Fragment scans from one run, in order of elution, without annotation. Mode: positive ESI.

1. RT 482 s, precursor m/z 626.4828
626.483 100
610.520 15
492.915 10
488.450 13
469.930 12
430.760 11
429.350 10
427.256 11
411.300 11
327.299 10
278.726 9
276.202 12
267.101 12
219.133 12
213.171 9
182.894 11
177.111 10
169.088 10
155.181 12
141.164 13
87.044 16
86.917 11

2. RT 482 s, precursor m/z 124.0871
124.087 100
93.961 48

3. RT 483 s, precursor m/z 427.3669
425.271 47
385.367 47
368.334 41
324.323 39
322.305 50
297.241 59
273.227 41
263.206 41
239.183 47
217.157 50
203.179 64
191.075 56
189.163 51
161.126 48
160.128 73
153.100 100
137.131 41
134.020 41
131.120 51
125.094 44
91.057 76
83.088 56

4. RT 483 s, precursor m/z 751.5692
751.573 100
545.339 65
530.901 56
411.373 56
388.825 46
365.292 56
311.220 46
298.737 49
289.102 49
284.809 44
279.200 44
275.123 53
272.196 46
249.207 49
243.178 48
215.065 61
209.115 56
175.130 44
173.155 92
171.138 44
117.086 50
107.085 47

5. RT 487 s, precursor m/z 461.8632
455.850 53
445.364 56
429.288 45
405.347 51
371.289 41
355.053 37
347.278 47
297.280 38
289.244 44
261.201 37
252.156 61
243.180 56
233.182 45
231.186 76
195.141 47
193.142 50
186.128 51
173.150 62
149.132 51
139.077 51
117.093 74
115.113 100

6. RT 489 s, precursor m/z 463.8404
450.100 36
449.379 40
449.244 42
430.339 42
383.204 44
359.031 36
327.813 39
301.202 43
299.242 38
292.210 56
273.168 44
272.186 61
243.171 40
217.104 42
201.976 35
174.160 58
173.156 100
173.134 45
157.104 57
137.059 35
115.108 41
81.067 41

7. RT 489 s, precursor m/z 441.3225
441.316 75
439.522 48
439.305 63
439.201 86
426.324 63
425.343 77
423.279 49
397.342 61
389.346 100
336.053 59
333.213 48
317.799 83
284.158 69
254.824 55
223.124 82
204.843 24
181.083 68
137.138 39
135.079 63
126.035 69
95.053 100
80.946 63

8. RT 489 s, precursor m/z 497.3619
495.400 68
494.404 34
492.593 35
481.371 33
463.373 35
441.328 33
423.288 35
382.329 35
382.272 52
381.274 100
340.290 46
281.163 56
229.012 35
218.119 35
209.107 35
203.181 38
181.123 42
177.108 39
160.990 37
112.085 59
109.104 38
87.047 89

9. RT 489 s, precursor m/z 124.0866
124.088 100
124.037 19

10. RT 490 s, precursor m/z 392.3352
378.328 38
376.710 18
376.366 21
376.309 32
375.306 100
358.835 22
355.023 40
348.316 27
347.310 64
318.824 21
303.227 32
250.171 26
204.089 34
201.039 38
179.094 39
172.118 45
151.094 54
134.145 29
129.055 46
125.031 29
113.127 27
111.117 38

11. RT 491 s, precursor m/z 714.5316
714.536 100
711.517 25
711.336 23
669.496 28
640.568 25
617.486 26
617.445 26
559.356 23
549.372 28
373.810 28
324.876 30
297.199 24
289.160 34
252.273 23
242.852 25
241.210 25
239.152 28
206.111 30
197.168 34
141.167 25
125.097 26
99.113 23

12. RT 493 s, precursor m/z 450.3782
450.377 100
448.373 34
435.390 26
434.350 31
433.362 40
431.855 29
413.346 28
407.343 29
406.284 28
286.280 24
282.816 41
244.121 35
239.145 33
237.137 26
219.013 35
198.147 24
195.056 27
184.891 44
95.082 28
90.064 34
89.053 42
87.044 74

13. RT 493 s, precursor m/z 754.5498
754.554 60
752.574 39
752.076 61
751.573 64
746.522 25
746.039 28
596.470 28
548.534 29
339.246 27
298.734 27
269.721 28
243.175 27
233.195 28
214.151 28
205.153 23
177.111 26
174.153 25
173.152 100
115.128 25
115.110 23
109.102 23
108.085 28

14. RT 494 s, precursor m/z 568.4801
566.564 41
566.365 43
552.459 46
551.453 100
551.393 50
550.702 40
546.321 49
542.383 50
533.264 50
527.989 54
520.497 51
389.288 53
365.852 49
301.251 45
258.257 48
239.165 45
226.950 38
184.894 55
177.111 60
133.087 39
132.992 53
82.947 49

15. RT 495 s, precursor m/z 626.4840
626.485 100
623.344 36
617.896 33
610.465 23
609.401 25
601.891 22
515.159 25
395.751 29
383.357 23
372.233 24
343.334 25
337.242 25
301.807 31
287.685 33
273.076 22
258.148 22
201.869 26
195.106 23
178.113 42
151.076 30
135.044 30
120.088 23

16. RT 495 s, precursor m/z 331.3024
331.299 100
329.203 61
286.920 35
275.840 53
269.299 19
235.770 7
190.993 82
173.014 67
107.068 55
99.062 66

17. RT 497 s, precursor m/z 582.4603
582.454 100
567.441 34
565.472 30
563.520 38
538.424 35
537.412 31
436.315 36
403.720 30
381.223 35
279.227 30
257.143 35
239.137 32
222.133 30
210.916 29
205.145 34
182.958 35
142.170 40
140.094 35
133.081 34
117.092 41
105.072 35
89.065 29

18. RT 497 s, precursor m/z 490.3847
487.278 23
484.356 24
471.802 26
453.358 24
429.293 24
273.211 26
272.199 24
251.179 38
241.207 29
231.203 44
216.926 24
214.150 40
185.134 41
176.134 25
175.131 27
173.155 64
159.169 23
134.117 23
117.088 73
116.120 30
115.114 100
81.039 23

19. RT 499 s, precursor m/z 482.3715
480.398 38
465.386 34
463.379 47
409.299 32
407.295 37
396.293 41
365.300 34
309.228 38
231.198 74
214.165 35
204.152 42
175.134 68
173.154 100
173.000 34
118.095 33
117.092 39
116.113 36
115.111 86
101.095 34
100.050 40
99.077 36
80.086 47

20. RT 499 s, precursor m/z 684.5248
684.522 100
617.070 32
547.362 44
535.423 34
516.775 31
478.754 31
441.835 34
393.224 28
376.888 32
316.143 30
312.260 29
301.295 27
282.893 28
264.899 31
255.120 30
199.127 32
181.081 30
163.154 34
161.103 37
123.118 34
89.061 40
87.046 41

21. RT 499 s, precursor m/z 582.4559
582.452 100
565.050 20
551.457 17
546.511 18
537.417 19
534.301 18
422.356 21
421.392 18
416.810 18
383.372 33
379.811 17
321.246 27
312.221 18
310.246 16
285.272 20
265.174 26
242.106 21
224.883 17
211.063 20
205.113 17
173.131 18
157.094 22

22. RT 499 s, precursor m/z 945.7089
945.703 24
943.990 33
942.001 21
583.419 20
426.308 20
326.257 19
290.239 27
289.234 21
284.849 25
231.196 20
201.866 23
184.108 19
178.166 19
178.147 23
175.125 22
174.157 42
173.154 100
159.136 21
159.119 19
117.090 48
115.111 42
101.097 47

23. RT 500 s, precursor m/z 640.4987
640.499 100
638.404 24
637.414 22
603.413 21
579.397 19
576.797 24
464.739 25
378.785 21
312.829 23
284.346 21
281.154 28
281.067 23
257.867 24
236.179 23
231.120 27
219.122 23
209.087 25
205.102 25
177.111 18
175.141 19
87.044 44
80.949 19

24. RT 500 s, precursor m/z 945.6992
943.976 100
941.774 43
888.640 42
583.318 38
295.236 46
291.209 46
276.754 50
240.183 47
233.155 47
231.235 59
231.196 72
229.114 51
226.950 50
181.956 41
175.130 59
173.154 83
173.008 43
158.963 43
120.987 44
117.090 51
115.111 87
101.096 43

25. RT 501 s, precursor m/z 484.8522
427.277 36
336.801 35
327.285 35
320.822 45
311.219 39
294.945 33
290.243 39
260.963 41
233.171 58
231.195 34
214.155 47
209.115 34
197.074 39
185.126 37
184.886 35
183.211 34
173.152 100
126.076 37
118.099 38
117.089 54
115.111 45
101.016 37

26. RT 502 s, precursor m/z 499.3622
499.361 100
497.350 14
497.303 14
496.417 21
482.860 22
472.165 16
464.379 14
463.291 15
425.323 16
402.865 17
392.322 20
372.317 16
355.248 15
313.272 23
282.900 20
265.255 20
264.905 16
220.105 15
175.104 14
131.082 15
101.076 25
96.923 17

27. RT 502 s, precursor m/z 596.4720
596.476 100
593.391 14
593.337 12
582.498 11
581.458 12
581.416 12
379.780 12
369.210 15
339.282 11
314.766 12
306.180 10
280.263 10
232.118 12
219.127 14
192.079 10
184.956 15
155.105 11
149.132 11
114.091 14
99.120 12
87.045 21
82.949 11

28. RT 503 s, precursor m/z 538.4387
538.437 100
536.382 91
523.343 59
522.443 58
521.467 72
521.437 58
390.870 77
376.162 55
329.215 78
313.272 59
291.731 78
289.179 96
284.185 85
270.242 61
246.999 72
183.216 74
180.939 88
177.117 81
140.066 59
138.904 81
137.094 80
133.088 72

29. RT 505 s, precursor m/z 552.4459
552.444 100
538.495 16
537.016 23
379.269 18
362.808 17
357.139 17
343.322 19
326.182 22
325.183 20
264.831 20
263.155 17
261.146 18
219.121 34
211.242 17
195.136 20
190.902 20
185.884 20
184.891 19
117.088 17
95.012 16
89.059 24
87.045 39

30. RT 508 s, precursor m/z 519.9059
513.386 34
455.324 35
411.334 32
408.748 30
371.236 34
311.298 44
302.816 32
301.206 35
291.239 38
289.238 36
272.206 97
269.719 60
234.178 36
233.172 31
231.199 37
214.153 47
186.118 32
181.083 30
173.153 100
145.120 38
117.096 54
115.114 64

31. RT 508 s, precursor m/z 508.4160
508.417 71
506.344 84
505.351 35
491.398 43
471.095 35
463.360 43
440.273 45
407.359 37
306.866 40
299.236 44
281.154 38
249.210 61
231.199 42
215.149 43
203.168 49
203.070 37
175.136 48
173.154 100
117.961 56
115.111 48
101.098 39
87.042 40

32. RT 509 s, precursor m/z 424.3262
424.325 100
419.245 35
417.240 33
402.239 40
400.239 65
397.219 32
395.227 41
377.367 36
341.208 46
239.112 47
203.040 38
184.888 32
183.023 35
181.059 40
174.991 31
170.996 41
168.040 43
160.995 37
158.991 38
158.961 31
153.054 41
140.069 32

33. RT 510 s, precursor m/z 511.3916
509.386 26
424.326 22
349.260 28
290.765 24
290.229 25
267.120 22
251.235 26
233.183 36
231.190 29
219.122 24
214.158 31
185.134 26
184.892 22
175.134 25
173.153 87
159.119 21
135.100 34
117.093 38
115.940 24
115.112 100
109.063 25
101.094 20

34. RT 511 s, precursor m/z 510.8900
422.354 21
365.289 24
309.226 18
299.235 18
291.215 32
289.236 29
272.196 19
239.090 18
233.174 44
232.182 17
231.195 35
214.155 25
203.165 20
189.165 18
178.955 21
174.146 21
173.153 63
159.133 19
145.122 18
117.092 55
115.112 100
81.032 23

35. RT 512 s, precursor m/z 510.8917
510.894 16
481.397 15
463.368 15
355.893 15
298.737 15
291.216 28
290.222 15
251.182 15
249.251 15
241.198 15
233.173 28
231.196 44
214.155 23
185.133 14
175.133 47
173.188 15
173.154 97
117.091 38
116.115 21
115.134 19
115.112 100
81.031 15

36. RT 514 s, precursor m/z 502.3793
500.393 45
500.351 39
439.814 39
435.319 40
400.734 44
385.262 47
320.868 48
314.272 58
302.819 41
298.744 51
242.846 42
234.770 40
233.170 61
227.208 46
217.160 53
195.122 48
175.141 47
173.149 38
166.089 68
118.101 64
117.091 100
97.101 58

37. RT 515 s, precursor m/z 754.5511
754.544 74
751.598 62
751.562 100
601.470 55
600.438 52
401.184 53
388.798 73
359.759 67
351.206 52
348.287 54
314.279 57
308.729 53
307.208 60
293.888 80
291.945 52
249.044 61
231.197 64
209.119 54
192.104 53
175.135 57
127.071 68
107.093 55

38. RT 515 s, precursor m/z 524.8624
524.856 93
522.848 52
522.385 93
519.381 92
518.891 49
513.350 52
497.388 57
429.266 50
371.240 85
331.257 56
272.199 52
265.165 61
214.158 100
213.116 54
191.895 55
185.132 51
173.151 77
159.141 49
117.089 48
116.118 53
115.115 58
81.032 56

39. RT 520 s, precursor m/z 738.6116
738.617 64
721.582 44
703.459 33
683.493 31
682.366 37
578.479 31
577.470 34
575.656 30
573.440 36
493.410 33
414.275 34
413.261 32
407.303 35
361.307 36
311.175 32
289.243 32
262.195 56
261.207 36
184.138 53
145.122 100
123.056 32
111.063 46

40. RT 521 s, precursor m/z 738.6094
738.614 34
736.493 13
735.520 15
721.588 27
507.431 12
505.415 21
505.404 11
434.351 11
347.201 15
337.107 12
291.049 13
290.242 27
289.239 33
273.171 12
217.182 15
175.994 16
175.114 11
149.113 16
146.126 14
145.151 14
145.124 100
134.968 11

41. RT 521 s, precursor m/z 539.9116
523.384 23
413.250 19
387.286 25
349.255 19
299.077 20
278.726 21
272.201 23
270.729 22
265.164 18
231.226 26
231.197 49
223.068 19
214.156 47
185.140 23
175.134 33
174.159 19
173.154 94
151.083 21
124.993 19
118.097 27
117.092 57
115.110 100

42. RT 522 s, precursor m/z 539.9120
523.403 19
496.303 25
429.278 30
413.254 26
349.260 19
348.276 29
308.241 20
291.218 27
288.791 19
285.241 29
243.176 31
233.176 37
231.198 55
214.152 29
193.147 20
185.139 20
175.132 71
173.155 100
117.089 82
115.110 74
115.072 26
97.104 22

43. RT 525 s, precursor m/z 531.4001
515.984 60
496.691 30
489.800 32
469.366 30
394.889 35
365.121 37
345.776 41
313.279 30
241.145 41
233.175 44
216.923 35
210.117 43
184.896 39
176.142 42
175.133 57
173.155 66
146.111 44
133.127 34
133.088 39
117.095 100
115.114 54
95.082 36

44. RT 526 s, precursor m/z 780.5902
780.596 100
772.600 48
750.524 40
663.369 46
649.576 43
523.325 43
470.802 41
298.737 47
290.690 40
283.265 40
260.844 51
254.199 40
249.216 46
232.185 46
175.136 43
174.161 46
173.155 61
118.092 43
117.094 83
115.074 47
101.096 83
99.083 42

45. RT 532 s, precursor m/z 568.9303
511.586 26
482.376 38
430.166 23
393.291 21
367.316 24
342.862 28
307.246 23
290.226 23
286.257 24
278.271 25
272.206 21
233.185 22
231.191 44
214.160 62
193.142 26
185.132 53
173.154 79
151.112 24
117.092 100
115.112 85
115.079 23
113.062 26

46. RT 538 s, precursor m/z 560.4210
558.892 45
546.526 42
541.513 41
540.593 56
483.346 44
443.303 51
426.731 46
402.723 47
400.730 41
349.272 41
313.269 41
309.225 52
243.181 52
233.183 62
230.842 56
175.132 54
173.158 41
160.917 42
145.123 52
140.066 41
117.088 56
115.111 100

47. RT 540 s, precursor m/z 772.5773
769.540 51
766.050 51
634.976 60
603.594 68
445.348 53
356.789 64
345.137 59
327.767 55
307.748 53
272.211 61
269.719 50
250.206 64
243.178 96
233.186 49
233.025 49
217.178 49
214.145 52
184.073 53
173.153 50
117.089 100
115.114 53
81.032 81

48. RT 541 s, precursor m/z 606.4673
604.569 49
597.948 47
586.472 52
569.814 42
536.426 43
519.753 42
465.381 43
445.310 42
445.066 43
405.318 57
389.284 46
343.330 47
327.768 54
319.239 43
291.222 42
254.206 46
185.145 56
174.158 52
173.191 57
173.158 57
118.097 43
115.112 100

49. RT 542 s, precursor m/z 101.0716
101.071 100
100.509 62

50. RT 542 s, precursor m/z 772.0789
770.450 43
418.777 37
327.758 38
301.213 37
300.919 37
291.211 41
270.222 48
245.194 45
243.175 47
233.174 64
227.085 35
206.137 40
193.122 37
183.214 38
176.134 35
175.130 43
173.153 100
161.124 35
151.115 35
115.113 46
102.104 37
101.095 38

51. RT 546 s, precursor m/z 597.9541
545.367 20
429.280 23
407.306 22
291.212 19
289.236 20
270.216 26
269.719 18
261.207 22
249.209 18
233.175 59
231.188 28
214.156 49
203.166 28
175.131 36
173.154 82
159.139 33
117.091 100
115.113 72
101.096 23
99.079 23
97.107 17
76.080 24

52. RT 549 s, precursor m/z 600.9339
387.270 13
347.284 21
307.243 14
301.220 14
298.737 15
290.233 13
272.193 21
269.718 21
243.173 13
233.175 13
231.196 18
214.155 29
185.131 42
175.133 25
174.153 12
173.153 100
157.121 12
117.090 24
116.113 19
115.113 76
101.096 22
81.032 18

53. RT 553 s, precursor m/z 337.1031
337.105 100
335.187 18
321.232 19
293.278 14
270.065 16
208.903 21
197.191 18
190.897 35
185.952 17
168.037 10
132.987 17
80.951 23

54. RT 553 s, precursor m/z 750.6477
750.646 100
719.472 35
580.599 33
544.658 44
534.890 35
488.806 51
368.793 38
336.867 50
297.282 35
291.233 53
285.182 40
283.264 50
269.249 45
264.841 37
255.231 77
248.859 38
226.951 38
177.111 35
173.155 33
144.986 32
102.090 36
101.102 60

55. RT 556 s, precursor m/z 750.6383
750.644 100
748.979 25
746.647 19
725.484 23
717.842 24
594.849 19
577.446 18
410.773 21
389.959 30
285.215 20
283.264 87
280.897 25
276.193 21
269.258 42
262.865 20
255.233 69
199.169 22
197.191 27
164.920 19
157.084 18
133.086 26
95.088 25

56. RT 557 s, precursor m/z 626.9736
546.645 26
438.710 25
347.284 22
301.215 25
298.733 28
243.179 26
241.216 29
233.174 26
231.196 48
214.179 26
193.142 28
185.132 25
176.136 30
175.132 34
174.149 24
174.142 27
173.152 58
118.099 23
117.090 41
115.111 100
102.098 23
81.030 23

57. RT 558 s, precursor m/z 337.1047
337.104 100
321.317 25
319.286 27
278.208 22
224.873 20
97.101 28

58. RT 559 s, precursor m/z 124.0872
124.122 4
124.086 100
124.035 15
123.962 10
123.090 24

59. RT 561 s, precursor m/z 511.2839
493.423 36
492.487 36
464.405 36
449.228 36
337.005 33
335.125 31
306.828 31
293.820 34
271.262 29
265.220 36
237.219 28
209.021 28
200.862 42
186.929 31
181.948 33
160.952 37
143.939 34
142.941 100
133.083 37
122.105 36
115.117 36
90.981 46

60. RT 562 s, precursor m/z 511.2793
509.204 49
465.725 26
463.775 27
460.745 35
438.194 28
402.343 28
342.758 26
316.298 31
308.111 37
297.893 31
274.995 40
269.850 28
239.232 33
199.956 33
184.892 37
183.211 28
180.955 31
175.957 40
166.087 35
162.941 28
142.938 100
123.116 37

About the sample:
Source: Homo sapiens
Instrument: maXis
Study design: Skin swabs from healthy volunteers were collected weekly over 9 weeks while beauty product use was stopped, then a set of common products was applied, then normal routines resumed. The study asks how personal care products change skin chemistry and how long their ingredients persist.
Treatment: common beauty products applied
Method: C18 positive ESI, maXis Q-TOF
Time: week 6.5
Material: skin swab, Arm
Clinical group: healthy
Title: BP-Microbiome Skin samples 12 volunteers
